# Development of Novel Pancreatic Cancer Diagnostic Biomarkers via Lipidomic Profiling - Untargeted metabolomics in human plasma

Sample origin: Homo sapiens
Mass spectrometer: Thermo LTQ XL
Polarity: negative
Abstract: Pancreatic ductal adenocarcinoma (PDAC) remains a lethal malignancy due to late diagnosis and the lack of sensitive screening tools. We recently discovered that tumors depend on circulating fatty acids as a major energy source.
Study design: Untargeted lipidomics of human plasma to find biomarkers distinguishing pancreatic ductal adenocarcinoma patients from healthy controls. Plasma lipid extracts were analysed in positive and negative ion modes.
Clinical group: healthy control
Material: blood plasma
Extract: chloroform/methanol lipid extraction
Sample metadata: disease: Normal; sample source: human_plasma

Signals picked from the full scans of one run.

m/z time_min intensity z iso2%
265.1 2.68 1.3e5 - -
141.0 2.69 5.2e4 - -
159.0 2.70 7.9e4 - -
91.0 2.76 4.2e5 - -
175.0 2.76 3.0e5 - -
233.2 2.76 2.5e5 - -
297.2 2.76 1.4e5 - -
170.9 2.76 1.3e5 - -
253.1 2.76 7.3e4 - -
113.0 2.83 1.2e6 - -
181.0 2.83 2.3e5 - -
242.9 2.83 1.2e5 - -
277.1 2.83 7.8e4 - -
91.0 2.83 3.7e5 - -
238.9 2.83 1.1e5 - -
215.2 2.83 7.5e4 - -
239.1 2.87 7.4e4 - -
311.2 2.97 4.5e5 - -
312.2 3.00 8.4e4 - -
315.3 3.07 6.8e4 - -
391.3 3.16 4.8e6 1 3
427.3 3.16 8.8e5 1 -
459.3 3.16 3.2e5 - -
429.3 3.16 2.9e5 1 -
449.3 3.16 1.8e5 - -
325.2 3.24 5.8e5 1 -
241.2 3.24 1.3e5 - -
164.9 3.24 5.6e4 - -
250.1 3.27 5.9e5 1 -
293.2 3.27 1.2e5 - -
323.2 3.38 6.4e5 - -
313.1 3.38 3.1e5 - -
249.0 3.38 1.6e5 - -
277.2 3.38 1.4e5 - -
315.1 3.38 1.2e5 - -
238.9 3.38 9.0e4 - -
242.9 3.38 8.6e4 - -
229.2 3.41 6.9e4 - -
339.2 3.45 6.3e5 1 -
297.2 3.45 8.2e4 - -
243.2 3.51 1.1e5 - -
512.3 3.58 2.2e5 - -
586.3 3.59 2.3e5 1 -
257.2 3.59 8.8e4 - -
105.0 3.64 5.1e4 - -
538.3 3.71 3.6e5 1 -
473.3 3.71 2.8e5 1 -
378.2 3.71 8.6e4 - -
269.2 3.71 6.3e4 - -
297.2 3.75 7.6e4 - -
249.1 3.79 1.4e5 - -
159.1 3.79 4.3e4 - -
173.1 3.81 1.0e5 - -
612.3 3.82 2.2e5 1 -
588.3 3.85 5.0e5 1 -
524.3 3.85 2.9e5 - -
526.3 3.85 8.7e4 - -
187.1 3.85 6.3e4 - -
145.1 3.85 4.9e4 - -
500.3 3.86 1.6e5 - -
564.3 3.89 1.0e6 1 5
285.2 3.89 1.3e5 - -
295.2 3.89 8.2e4 - -
476.3 3.90 1.7e5 - -
554.3 3.90 7.6e4 - -
201.1 3.90 4.6e4 - -
632.3 3.90 4.6e4 - -
379.2 3.98 4.6e5 - -
333.2 3.98 1.1e5 - -
369.2 3.98 1.1e5 - -
608.3 3.98 9.1e4 - -
175.0 4.00 4.9e4 - -
181.0 4.01 8.4e4 - -
103.0 4.01 6.0e4 - -
249.0 4.01 5.9e4 - -
271.2 4.04 1.0e5 - -
590.3 4.04 7.9e4 - -
530.3 4.05 1.4e5 - -
566.3 4.05 8.3e4 - -
540.3 4.09 3.3e6 1 4
480.3 4.09 4.4e4 - -
452.3 4.11 1.8e5 1 -
339.2 4.14 3.7e5 1 -
297.2 4.17 1.6e5 - -
566.3 4.19 8.5e5 1 -
478.3 4.19 9.5e4 - -
556.3 4.19 6.6e4 - -
301.2 4.21 4.6e5 1 -
313.2 4.22 4.5e5 1 -
325.3 4.22 4.9e4 - -
271.2 4.23 6.9e5 1 -
389.2 4.23 1.2e5 - -
277.2 4.25 1.6e5 - -
436.3 4.29 6.7e4 - -
524.3 4.30 6.8e4 - -
243.2 4.30 4.5e4 - -
201.1 4.30 4.5e4 - -
187.1 4.31 5.3e4 - -
297.2 4.34 8.2e4 - -
554.3 4.35 1.3e5 - -
